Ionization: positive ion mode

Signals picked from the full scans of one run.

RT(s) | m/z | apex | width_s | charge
42 | 639.830 | 2.6e2 | 3 | -
43 | 223.979 | 5.6e2 | 4 | -
43 | 182.957 | 4.7e2 | 4 | -
43 | 640.830 | 3.8e2 | 4 | -
43 | 200.967 | 3.6e2 | 4 | -
43 | 112.009 | 3.5e2 | 4 | -
43 | 671.781 | 3.0e2 | 4 | 1
43 | 669.781 | 3.0e2 | 3 | -
43 | 638.831 | 2.9e2 | 4 | -
43 | 641.823 | 2.8e2 | 4 | -
43 | 382.906 | 2.4e2 | 3 | -
43 | 670.781 | 2.3e2 | 3 | -
43 | 413.858 | 2.2e2 | 4 | -
43 | 225.980 | 2.2e2 | 4 | 1
43 | 642.822 | 2.0e2 | 3 | -
43 | 384.905 | 1.8e2 | 4 | -
43 | 184.957 | 1.8e2 | 4 | -
43 | 268.937 | 1.7e2 | 3 | -
43 | 114.991 | 1.7e2 | 4 | -
43 | 183.959 | 1.6e2 | 4 | -
43 | 151.036 | 1.5e2 | 5 | -
43 | 643.809 | 1.4e2 | 3 | -
43 | 299.887 | 1.3e2 | 2 | -
43 | 415.854 | 1.2e2 | 4 | -
43 | 202.968 | 1.2e2 | 5 | -
43 | 201.970 | 1.1e2 | 4 | -
43 | 700.729 | 1.1e2 | 3 | -
43 | 255.931 | 1.1e2 | 3 | -
43 | 644.803 | 9.9e1 | 3 | -
43 | 441.850 | 9.5e1 | 3 | -
43 | 527.840 | 9.3e1 | 4 | -
43 | 111.011 | 3.5e2 | 4 | -
43 | 213.909 | 3.4e2 | 5 | -
43 | 254.932 | 3.3e2 | 4 | -
43 | 224.984 | 2.1e2 | 4 | -
43 | 128.022 | 1.5e2 | 5 | -
43 | 112.971 | 1.3e2 | 5 | -
43 | 231.918 | 1.3e2 | 4 | -
43 | 383.907 | 1.3e2 | 4 | -
43 | 414.856 | 1.1e2 | 4 | -
43 | 702.736 | 9.3e1 | 3 | 1
43 | 270.936 | 8.8e1 | 4 | -
43 | 410.901 | 8.7e1 | 2 | -
44 | 140.962 | 3.3e2 | 5 | -
44 | 214.910 | 1.1e2 | 4 | -
46 | 472.788 | 1.0e2 | 2 | -
47 | 542.688 | 6.8e2 | 3 | -
47 | 544.688 | 3.8e2 | 3 | -
47 | 526.720 | 3.2e2 | 3 | -
47 | 274.863 | 3.0e2 | 4 | -
47 | 460.737 | 2.9e2 | 3 | -
47 | 442.770 | 2.2e2 | 3 | -
47 | 358.815 | 8.6e1 | 4 | -
47 | 632.602 | 3.7e2 | 2 | -
47 | 716.552 | 3.3e2 | 2 | -
47 | 718.549 | 2.4e2 | 3 | -
47 | 800.504 | 2.1e2 | 3 | -
47 | 802.500 | 1.8e2 | 2 | -
47 | 291.839 | 1.5e2 | 3 | -
48 | 290.831 | 2.7e3 | 3 | -
48 | 206.875 | 1.7e3 | 3 | -
48 | 122.925 | 1.0e3 | 3 | -
48 | 292.833 | 9.3e2 | 3 | -
48 | 458.739 | 6.0e2 | 3 | -
48 | 208.879 | 5.3e2 | 3 | -
48 | 634.601 | 2.5e2 | 3 | -
48 | 124.925 | 2.3e2 | 3 | -
48 | 374.788 | 1.4e2 | 3 | -
49 | 112.899 | 5.5e2 | 2 | -
49 | 114.896 | 3.0e2 | 2 | -
49 | 204.864 | 3.1e2 | 2 | -
49 | 222.984 | 2.2e2 | 3 | -
50 | 104.105 | 6.5e2 | 3 | -
50 | 185.029 | 3.4e2 | 4 | -
50 | 175.116 | 2.1e2 | 2 | -
50 | 171.016 | 1.7e2 | 2 | -
50 | 296.052 | 1.3e2 | 4 | -
50 | 105.114 | 1.1e2 | 2 | -
51 | 186.015 | 2.5e2 | 2 | -
51 | 258.101 | 2.0e2 | 2 | -
51 | 174.892 | 1.8e2 | 6 | -
51 | 305.122 | 1.2e2 | 3 | -
51 | 148.056 | 6.5e2 | 4 | -
51 | 130.048 | 5.1e2 | 4 | -
51 | 104.074 | 1.7e2 | 3 | -
51 | 102.058 | 1.6e2 | 3 | -
51 | 310.814 | 1.2e2 | 5 | -
52 | 147.075 | 3.2e2 | 4 | -
52 | 215.013 | 2.2e2 | 4 | -
52 | 219.020 | 2.0e2 | 6 | -
53 | 455.085 | 8.0e2 | 3 | -
55 | 293.049 | 6.1e2 | 3 | -
55 | 489.159 | 2.5e2 | 4 | -
55 | 247.036 | 9.9e1 | 7 | -
56 | 348.049 | 1.0e3 | 3 | -
56 | 543.090 | 1.0e3 | 4 | 1
56 | 276.105 | 6.2e2 | 3 | -
56 | 335.046 | 4.6e2 | 2 | -
56 | 116.071 | 3.3e2 | 3 | -
56 | 127.041 | 2.4e2 | 4 | -
56 | 277.098 | 2.3e2 | 2 | -
56 | 343.105 | 2.2e2 | 2 | -
56 | 161.091 | 1.6e2 | 3 | -
56 | 145.050 | 1.5e2 | 3 | -
56 | 123.058 | 1.5e2 | 2 | -
56 | 707.154 | 1.4e2 | 4 | -
56 | 706.123 | 1.2e2 | 2 | -
56 | 867.176 | 9.5e1 | 3 | -
56 | 163.058 | 9.4e1 | 3 | -
56 | 382.053 | 1.2e3 | 5 | -
56 | 723.134 | 5.1e2 | 3 | -
56 | 365.083 | 4.7e2 | 5 | 1
56 | 503.173 | 2.8e2 | 3 | -
56 | 1065.219 | 2.3e2 | 3 | -
56 | 484.083 | 1.5e2 | 2 | -
56 | 643.123 | 1.3e2 | 5 | -
56 | 332.118 | 1.0e2 | 2 | -
57 | 381.038 | 3.4e3 | 4 | -
57 | 383.055 | 9.5e2 | 5 | 1
57 | 263.003 | 6.7e2 | 14 | -
57 | 514.085 | 9.0e1 | 4 | -
57 | 460.170 | 3.4e2 | 3 | 1
57 | 859.047 | 1.3e2 | 8 | -
58 | 277.019 | 2.4e2 | 6 | -
58 | 118.088 | 3.4e2 | 4 | 1
59 | 242.980 | 5.8e2 | 3 | -
59 | 623.011 | 2.0e2 | 3 | -
59 | 516.971 | 1.6e2 | 7 | 1
59 | 280.936 | 1.5e2 | 3 | -
74 | 276.110 | 1.4e2 | 4 | -
78 | 277.094 | 8.6e1 | 3 | -
79 | 118.088 | 3.2e2 | 3 | 1
80 | 348.046 | 1.1e3 | 3 | 1
80 | 484.079 | 2.2e2 | 2 | -
80 | 277.020 | 1.5e2 | 10 | -
80 | 161.091 | 1.2e2 | 2 | -
81 | 185.004 | 1.1e2 | 5 | -
86 | 150.058 | 1.9e2 | 7 | -
86 | 133.033 | 1.2e2 | 6 | -
89 | 169.010 | 3.1e2 | 3 | -
89 | 462.952 | 1.0e2 | 3 | -
89 | 113.027 | 1.0e2 | 3 | -
89 | 449.944 | 9.2e1 | 3 | -
89 | 242.981 | 3.1e2 | 4 | 1
90 | 337.071 | 3.6e2 | 3 | 1
90 | 673.128 | 1.1e2 | 3 | -
90 | 230.985 | 8.9e1 | 4 | -
90 | 393.958 | 3.1e2 | 4 | -
90 | 437.945 | 2.8e2 | 4 | -
90 | 129.019 | 2.7e2 | 4 | -
90 | 139.003 | 2.7e2 | 4 | -
90 | 438.952 | 2.5e2 | 3 | -
90 | 408.994 | 1.4e2 | 3 | -
90 | 111.011 | 9.4e1 | 5 | -
90 | 157.012 | 9.4e1 | 4 | -
104 | 123.045 | 3.0e2 | 13 | 1
108 | 130.053 | 8.7e1 | 5 | -
108 | 643.117 | 2.0e2 | 4 | -
108 | 330.042 | 1.0e2 | 5 | -
109 | 322.068 | 2.4e2 | 5 | 2
110 | 332.115 | 3.0e2 | 3 | -
111 | 229.147 | 9.8e1 | 8 | -
112 | 165.050 | 5.1e2 | 6 | -
112 | 136.075 | 3.3e2 | 5 | 1
112 | 101.027 | 1.7e2 | 5 | -
112 | 183.080 | 1.2e2 | 5 | -
112 | 147.045 | 1.1e2 | 4 | -
113 | 613.109 | 4.1e2 | 3 | -
113 | 307.063 | 3.9e2 | 4 | 2
113 | 614.102 | 1.1e2 | 3 | -
113 | 269.145 | 9.2e1 | 5 | -
113 | 346.036 | 1.8e2 | 3 | 1
117 | 132.098 | 5.6e2 | 4 | -
117 | 348.050 | 3.9e2 | 3 | -
119 | 269.096 | 4.4e2 | 4 | -
119 | 136.062 | 4.0e2 | 3 | -
121 | 780.231 | 8.5e1 | 4 | -
122 | 132.095 | 6.9e2 | 3 | -
123 | 152.057 | 1.3e2 | 4 | -
123 | 133.107 | 1.0e2 | 4 | -
127 | 346.097 | 1.4e2 | 4 | -
127 | 334.145 | 9.6e1 | 4 | -
130 | 229.147 | 1.4e2 | 5 | 1
132 | 568.091 | 1.0e2 | 3 | -
136 | 203.135 | 1.0e2 | 3 | -
138 | 538.088 | 1.5e2 | 3 | 1
148 | 247.120 | 1.6e2 | 2 | -
153 | 167.087 | 3.2e2 | 3 | -
153 | 121.085 | 2.7e2 | 3 | 1
153 | 131.053 | 1.3e2 | 3 | -
156 | 434.131 | 1.4e2 | 6 | -
156 | 368.077 | 1.0e2 | 3 | -
158 | 384.091 | 1.8e2 | 2 | 1
159 | 203.132 | 9.6e1 | 3 | -
160 | 281.137 | 1.8e2 | 4 | 1
162 | 308.077 | 1.3e2 | 5 | -
164 | 219.126 | 2.6e2 | 2 | -
166 | 404.124 | 1.4e2 | 7 | -
167 | 219.042 | 1.6e2 | 4 | -
170 | 259.032 | 9.6e1 | 4 | 1
